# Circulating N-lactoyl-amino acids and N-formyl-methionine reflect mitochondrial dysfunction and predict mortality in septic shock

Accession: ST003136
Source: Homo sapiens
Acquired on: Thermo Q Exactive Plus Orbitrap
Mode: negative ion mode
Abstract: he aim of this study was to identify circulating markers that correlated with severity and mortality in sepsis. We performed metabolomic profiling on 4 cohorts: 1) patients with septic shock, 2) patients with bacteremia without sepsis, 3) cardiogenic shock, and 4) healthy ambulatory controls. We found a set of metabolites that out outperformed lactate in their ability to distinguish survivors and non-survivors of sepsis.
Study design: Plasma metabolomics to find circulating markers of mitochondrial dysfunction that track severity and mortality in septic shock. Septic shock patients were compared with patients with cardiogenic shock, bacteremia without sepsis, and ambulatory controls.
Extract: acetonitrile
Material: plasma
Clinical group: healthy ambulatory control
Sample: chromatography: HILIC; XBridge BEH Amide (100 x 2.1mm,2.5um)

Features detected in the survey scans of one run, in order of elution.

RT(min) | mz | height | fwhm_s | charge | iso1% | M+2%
5.11 | 312.094 | 1.3e5 | 7 | - | - | -
5.11 | 324.131 | 1.2e5 | 8 | - | - | -
5.11 | 185.090 | 1.0e5 | 8 | - | - | -
5.11 | 321.081 | 9.5e4 | 13 | - | - | -
5.11 | 281.126 | 8.7e4 | 9 | - | - | -
5.11 | 154.037 | 6.5e4 | 12 | - | - | -
5.11 | 344.130 | 5.3e4 | 11 | - | - | -
5.13 | 92.928 | 6.7e5 | 7 | - | - | -
5.13 | 270.062 | 6.3e5 | 6 | 1 | 23 | -
5.13 | 225.054 | 6.2e5 | 13 | - | - | -
5.13 | 317.130 | 3.1e5 | 6 | - | - | -
5.13 | 223.041 | 3.1e5 | 10 | - | - | -
5.13 | 94.925 | 3.1e5 | 7 | - | - | -
5.13 | 94.039 | 3.0e5 | 14 | - | - | -
5.13 | 223.039 | 3.0e5 | 14 | - | - | -
5.13 | 159.066 | 2.9e5 | 15 | - | - | -
5.13 | 311.666 | 2.6e5 | 8 | - | - | -
5.13 | 185.162 | 2.0e5 | 9 | - | - | -
5.13 | 222.940 | 1.9e5 | 9 | - | - | -
5.13 | 217.019 | 1.4e5 | 8 | - | - | -
5.13 | 151.059 | 1.2e5 | 11 | - | - | -
5.13 | 270.093 | 1.1e5 | 12 | - | - | -
5.13 | 249.062 | 1.1e5 | 6 | - | - | -
5.13 | 178.072 | 7.4e4 | 13 | - | - | -
5.13 | 216.924 | 7.3e4 | 6 | - | - | -
5.15 | 117.019 | 5.4e5 | 7 | - | - | -
5.15 | 135.024 | 4.9e5 | 5 | - | - | -
5.15 | 171.066 | 3.4e5 | 6 | - | - | -
5.15 | 158.046 | 2.4e5 | 8 | - | - | -
5.15 | 127.001 | 2.2e5 | 16 | - | - | -
5.15 | 407.096 | 1.5e5 | 12 | - | - | -
5.15 | 182.057 | 1.3e5 | 7 | - | - | -
5.15 | 251.077 | 1.3e5 | 5 | - | - | -
5.15 | 311.110 | 1.3e5 | 5 | - | - | -
5.15 | 94.030 | 1.2e5 | 18 | - | - | -
5.15 | 84.009 | 1.1e5 | 13 | - | - | -
5.15 | 110.025 | 9.3e4 | 21 | - | - | -
5.15 | 178.051 | 7.9e4 | 32 | - | - | -
5.15 | 103.030 | 6.3e4 | 9 | - | - | -
5.17 | 244.094 | 7.2e5 | 11 | - | - | -
5.17 | 73.030 | 6.5e5 | 50 | - | - | -
5.17 | 76.040 | 6.2e5 | 12 | - | - | -
5.17 | 102.046 | 5.5e5 | 11 | - | - | -
5.17 | 378.141 | 5.5e5 | 13 | - | - | -
5.17 | 197.082 | 5.5e5 | 6 | - | - | -
5.17 | 156.027 | 5.4e5 | 12 | - | - | -
5.17 | 231.082 | 5.4e5 | 13 | - | - | -
5.17 | 370.157 | 4.7e5 | 9 | - | - | -
5.17 | 120.057 | 4.6e5 | 11 | - | - | -
5.17 | 77.016 | 4.5e5 | 12 | - | - | -
5.17 | 159.078 | 3.8e5 | 7 | - | - | -
5.17 | 92.032 | 3.6e5 | 12 | - | - | -
5.17 | 221.067 | 3.5e5 | 16 | - | - | -
5.17 | 278.118 | 3.5e5 | 12 | - | - | -
5.17 | 110.045 | 3.2e5 | 11 | - | - | -
5.17 | 117.033 | 3.2e5 | 9 | - | - | -
5.17 | 153.017 | 3.1e5 | 8 | - | - | -
5.17 | 267.080 | 2.8e5 | 12 | - | - | -
5.17 | 225.062 | 2.6e5 | 11 | - | - | -
5.17 | 92.005 | 2.5e5 | 9 | - | - | -
5.17 | 92.064 | 2.5e5 | 11 | - | - | -
5.17 | 120.045 | 2.3e5 | 11 | - | - | -
5.17 | 169.070 | 2.2e5 | 9 | - | - | -
5.17 | 97.030 | 2.2e5 | 12 | - | - | -
5.17 | 125.053 | 2.1e5 | 6 | - | - | -
5.17 | 86.052 | 2.0e5 | 13 | - | - | -
5.17 | 121.033 | 1.9e5 | 11 | - | - | -
5.17 | 114.992 | 1.9e5 | 9 | - | - | -
5.17 | 277.087 | 1.9e5 | 13 | - | - | -
5.17 | 91.059 | 1.9e5 | 13 | - | - | -
5.17 | 310.098 | 1.9e5 | 6 | - | - | -
5.17 | 349.145 | 1.8e5 | 7 | - | - | -
5.17 | 99.046 | 1.7e5 | 9 | - | - | -
5.17 | 567.318 | 1.6e5 | 5 | - | - | -
5.17 | 202.120 | 1.5e5 | 7 | - | - | -
5.17 | 133.014 | 1.5e5 | 18 | - | - | -
5.17 | 401.697 | 1.3e5 | 7 | - | - | -
5.17 | 112.017 | 1.2e5 | 8 | - | - | -
5.17 | 76.028 | 1.2e5 | 11 | - | - | -
5.17 | 309.132 | 1.2e5 | 9 | - | - | -
5.17 | 81.035 | 1.2e5 | 9 | - | - | -
5.17 | 147.030 | 1.1e5 | 20 | - | - | -
5.17 | 199.007 | 1.0e5 | 20 | - | - | -
5.17 | 261.060 | 1.0e5 | 14 | - | - | -
5.17 | 107.035 | 1.0e5 | 9 | - | - | -
5.17 | 157.037 | 8.0e4 | 8 | - | - | -
5.17 | 329.109 | 7.3e4 | 5 | - | - | -
5.17 | 171.139 | 7.0e4 | 36 | - | - | -
5.19 | 227.087 | 6.8e5 | 12 | - | - | -
5.19 | 359.120 | 6.7e5 | 9 | - | - | -
5.19 | 125.024 | 6.7e5 | 12 | - | - | -
5.19 | 83.014 | 4.9e5 | 12 | - | - | -
5.19 | 377.147 | 4.0e5 | 13 | - | - | -
5.19 | 282.085 | 3.7e5 | 7 | - | - | -
5.19 | 99.009 | 3.0e5 | 14 | - | - | -
5.19 | 319.663 | 2.9e5 | 5 | - | - | -
5.19 | 227.079 | 2.8e5 | 12 | - | - | -
5.19 | 412.705 | 2.8e5 | 6 | - | - | -
5.19 | 335.129 | 2.7e5 | 5 | - | - | -
5.19 | 364.137 | 2.7e5 | 11 | - | - | -
